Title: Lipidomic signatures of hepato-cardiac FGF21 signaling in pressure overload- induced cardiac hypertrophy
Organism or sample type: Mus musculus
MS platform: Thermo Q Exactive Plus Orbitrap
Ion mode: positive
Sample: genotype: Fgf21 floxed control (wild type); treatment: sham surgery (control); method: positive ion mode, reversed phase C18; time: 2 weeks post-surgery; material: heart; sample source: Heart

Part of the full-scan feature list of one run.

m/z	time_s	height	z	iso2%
729.5632	569	1.9e5	-	-
765.5268	569	1.6e5	-	-
337.2728	569	1.3e5	-	-
771.5783	569	1.3e5	-	-
196.5225	569	8.3e4	-	-
748.5856	570	2.1e6	1	-
196.7739	570	7.1e5	-	-
1208.3581	570	3.3e5	2	-
787.3157	570	2.1e5	-	-
1201.8784	570	1.7e5	-	-
688.5263	570	1.4e5	-	-
196.1329	570	8.8e4	-	-
780.5555	571	9.2e5	1	-
196.7712	571	2.9e5	-	-
815.0599	571	2.6e5	2	-
786.8710	571	2.5e5	-	-
785.8692	571	2.4e5	-	-
577.5190	571	2.2e5	1	-
798.0916	571	1.8e5	-	-
844.6215	572	4.6e5	1	-
756.5557	572	2.5e5	-	-
757.5558	572	2.5e5	-	-
787.3267	572	2.4e5	-	-
802.5704	572	2.4e5	1	-
889.5259	572	2.1e5	-	-
756.5935	572	1.7e5	-	-
785.6018	572	1.7e5	-	-
763.5487	572	1.5e5	-	-
607.3715	572	1.3e5	-	-
1207.8570	573	3.2e5	-	-
150.1275	573	2.3e5	-	-
1449.0452	573	2.0e5	1	-
195.1224	573	1.5e5	-	-
256.2629	573	8.6e4	-	-
556.4418	573	7.8e4	-	-
684.5564	574	2.0e6	1	-
1342.9257	574	1.0e6	1	40
169.1697	574	7.2e5	1	-
824.5563	574	4.1e5	1	-
831.6416	574	1.9e5	-	-
251.0462	574	1.9e5	-	-
152.0618	574	1.9e5	-	-
837.5448	574	1.6e5	-	-
233.0357	574	1.5e5	-	-
864.6422	574	1.3e5	-	-
740.5213	574	1.3e5	-	-
212.2118	574	1.2e5	-	-
172.1887	574	1.0e5	-	-
192.0647	574	9.9e4	-	-
778.5555	576	1.2e6	1	-
327.0774	576	3.6e5	1	-
607.3905	576	2.6e5	1	-
1370.9567	576	2.3e5	1	-
1325.8981	576	1.2e5	-	-
721.5063	577	1.2e6	-	-
707.4916	577	1.1e6	-	-
694.4948	577	5.9e5	1	-
796.5822	577	5.8e5	-	-
685.4345	577	3.2e5	1	-
858.5973	577	1.7e5	-	-
1326.9036	577	1.6e5	-	-
161.1071	577	1.4e5	-	-
482.2661	577	9.5e4	-	-
614.4842	577	8.1e4	-	-
224.1277	578	1.2e6	-	-
844.6529	578	1.1e6	1	19
167.1541	578	8.6e5	-	-
830.6366	578	2.5e5	-	-
180.1380	578	1.6e5	-	-
329.0045	578	1.1e5	-	-
738.5436	580	2.0e6	1	14
171.1853	580	7.7e5	-	-
625.6437	580	1.0e5	-	-
856.5797	580	8.8e4	-	-
176.1279	580	8.4e4	-	-
628.7822	581	1.1e5	-	-
831.5729	582	1.6e5	-	-
195.1224	582	1.5e5	-	-
332.2060	582	8.1e4	-	-
362.2529	582	8.1e4	-	-
1486.0810	584	1.8e5	1	-
472.0888	584	1.4e5	-	-
458.4714	584	1.3e5	-	-
564.5347	584	1.2e5	-	-
369.4278	584	9.5e4	-	-
339.2886	584	8.7e4	-	-
792.5873	585	5.1e5	1	-
844.6365	585	2.1e5	-	-
740.5519	585	2.1e5	-	-
629.1172	585	1.9e5	-	-
194.3739	585	1.8e5	-	-
783.6353	585	1.7e5	-	-
732.6087	585	1.6e5	-	-
627.4981	585	1.5e5	-	-
883.6888	585	1.5e5	-	-
732.5894	585	1.2e5	-	-
737.5789	585	1.2e5	-	-
827.6263	585	1.1e5	-	-
532.4011	585	1.1e5	-	-
194.3715	585	1.0e5	-	-
531.8999	585	9.3e4	-	-
194.5011	585	8.6e4	-	-
194.4954	585	7.8e4	-	-
258.2785	585	7.5e4	-	-
790.5345	587	1.6e6	-	-
869.6734	587	1.2e6	1	15
537.5351	587	6.1e5	-	-
784.5843	587	5.6e5	-	-
906.6696	587	4.8e5	-	-
851.6070	587	4.6e5	1	-
714.5436	587	2.6e5	1	-
855.6390	587	2.4e5	1	-
776.6171	587	2.2e5	-	-
772.5481	587	2.2e5	-	-
631.5661	587	2.1e5	1	-
341.3044	587	1.9e5	-	-
798.5975	587	1.9e5	-	-
869.6524	587	1.7e5	-	-
893.6567	587	1.3e5	-	-
943.1712	587	1.2e5	-	-
855.6573	588	1.8e6	1	16
874.6321	588	4.8e5	1	-
831.5743	588	2.4e5	-	-
791.5781	588	2.3e5	-	-
638.6088	588	1.5e5	-	-
769.2496	588	1.4e5	-	-
841.6422	588	1.2e5	-	-
192.2604	588	1.0e5	-	-
201.7728	588	1.0e5	-	-
192.2627	589	2.0e5	-	-
767.8499	589	1.2e5	-	-
747.5651	589	1.2e5	-	-
274.1643	589	1.2e5	-	-
194.4969	589	9.0e4	-	-
764.5609	590	1.8e6	1	10
721.5848	590	3.1e5	-	-
538.5385	590	2.7e5	-	-
771.5453	590	1.1e6	-	-
791.5378	590	6.8e5	-	-
771.6202	590	4.8e5	1	-
758.6066	590	4.7e5	1	-
750.5441	590	3.5e5	1	-
907.6713	590	3.0e5	1	-
785.5873	590	2.4e5	-	-
806.5092	590	2.0e5	-	-
826.6059	590	1.6e5	-	-
777.6178	590	1.2e5	-	-
201.7735	590	1.1e5	-	-
654.5196	590	9.1e4	-	-
355.2833	590	8.9e4	-	-
300.1439	590	7.5e4	-	-
835.5871	592	8.2e5	-	-
777.6463	592	8.2e5	1	-
830.5678	592	4.2e5	-	-
1486.1206	592	3.5e5	1	41
860.6132	592	1.7e5	-	-
774.5434	592	1.3e5	-	-
653.5268	592	1.1e5	-	-
825.4711	592	1.1e5	-	-
329.0046	592	7.6e4	-	-
1283.8180	592	1.4e5	1	-
392.2872	592	7.7e4	-	-
765.5286	592	7.5e4	-	-
653.5507	593	4.3e5	1	-
668.6193	593	2.4e5	1	-
886.5706	593	9.7e4	-	-
733.6240	593	9.6e4	-	-
334.2217	593	7.9e4	-	-
540.5347	595	2.9e5	1	-
881.6723	595	2.6e5	1	-
892.6524	595	1.9e5	-	-
895.6907	595	1.8e5	1	-
224.1277	596	1.3e6	1	-
608.5247	596	3.1e5	1	-
406.2794	596	7.7e4	-	-
816.5512	598	6.1e5	1	-
662.5717	598	5.9e5	1	-
617.5139	598	5.3e5	1	-
337.2731	598	3.7e5	1	-
624.6401	598	3.4e5	1	-
822.5992	598	2.7e5	1	-
676.5873	598	2.5e5	1	-
740.5572	598	1.4e5	1	-
599.5034	598	1.2e5	1	-
806.6356	598	9.3e4	-	-
446.3107	598	9.1e4	-	-
796.6212	600	1.6e6	1	14
639.4959	600	9.2e5	1	11
870.5979	600	4.4e5	1	18
655.4697	600	2.3e5	1	-
856.5816	600	2.2e5	1	-
767.6045	600	1.4e5	-	-
833.5866	600	1.3e5	-	-
824.5581	600	9.5e4	1	-
378.2480	600	9.3e4	-	-
707.4924	600	8.7e4	-	-
638.6558	601	2.2e5	1	-
868.6540	601	1.1e5	-	-
494.8111	601	9.6e4	-	-
710.5199	601	8.3e4	-	-
